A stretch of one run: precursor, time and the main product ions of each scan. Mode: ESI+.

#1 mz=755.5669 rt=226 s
mass,rel_int
480.279,100
498.290,53
755.562,50
738.537,41
462.268,27
337.253,6
355.265,5
126.021,4

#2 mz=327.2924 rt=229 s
mass,rel_int
98.985,100
251.008,69
174.990,64
152.065,47
153.070,43
309.275,39
215.032,31
184.095,30
233.037,29
251.048,29
310.310,29
228.089,28
220.874,24
215.019,18

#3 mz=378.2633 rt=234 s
mass,rel_int
100.112,100
218.057,15
55.056,13
150.031,13
361.309,11
149.023,11
256.968,11
279.098,9
262.262,9
83.087,8
343.319,7
343.218,5
262.055,4
236.071,4

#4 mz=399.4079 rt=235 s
mass,rel_int
59.062,100
341.354,25
338.979,21
381.326,16
317.118,16
299.169,16
381.306,16
296.293,11
381.349,7
301.141,6
340.364,5
199.068,4
317.135,4
292.945,4

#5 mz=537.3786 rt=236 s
mass,rel_int
537.380,100
477.360,36
385.296,27
417.337,20
403.305,18
519.379,13
520.149,6
282.047,5
519.360,5
239.239,5
129.053,4
147.064,3
504.117,3
417.361,3

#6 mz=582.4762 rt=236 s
mass,rel_int
565.380,100
88.112,47
302.143,30
303.156,22
119.081,13
580.646,9
565.431,9
301.140,8
444.277,8
565.249,7
120.086,7
287.199,6
304.148,5
234.183,4

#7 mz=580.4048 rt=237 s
mass,rel_int
563.378,100
302.143,79
301.141,75
119.084,28
184.073,11
443.283,7
429.309,5
429.291,4
293.217,4
425.268,3

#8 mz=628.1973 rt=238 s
mass,rel_int
371.102,100
628.200,83
355.071,82
445.122,27
223.063,21
281.051,17
429.088,15
341.024,13
266.999,12
297.081,8
611.176,6
593.171,6
207.030,5
241.077,4

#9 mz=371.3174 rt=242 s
mass,rel_int
371.319,100
129.053,74
147.065,34
111.044,26
259.192,24
241.180,20
59.062,18
101.059,17
268.975,16
312.333,14
354.351,10
166.951,7
71.087,7
83.047,6

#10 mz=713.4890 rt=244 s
mass,rel_int
713.487,100
528.271,31
219.173,20
472.210,14
163.112,8
696.468,4
416.148,4
435.347,3
584.328,3
653.164,3
301.143,3
584.342,1

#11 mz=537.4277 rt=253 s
mass,rel_int
537.428,100
59.062,17
479.375,2
282.050,1
504.117,1
375.282,1

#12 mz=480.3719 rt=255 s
mass,rel_int
88.111,100
89.115,38
463.375,23
167.992,16
420.355,15
462.360,10
153.055,7
462.247,7
445.363,6
392.307,6
403.374,6
266.187,5
90.067,5
322.242,4

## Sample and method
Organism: Mus musculus
Study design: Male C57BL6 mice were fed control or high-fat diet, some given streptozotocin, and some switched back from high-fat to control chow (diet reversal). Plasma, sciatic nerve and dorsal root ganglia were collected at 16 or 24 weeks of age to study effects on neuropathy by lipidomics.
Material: plasma
Strain: C57BL/6
Time: 24 weeks of age
Treatment: control diet
Study: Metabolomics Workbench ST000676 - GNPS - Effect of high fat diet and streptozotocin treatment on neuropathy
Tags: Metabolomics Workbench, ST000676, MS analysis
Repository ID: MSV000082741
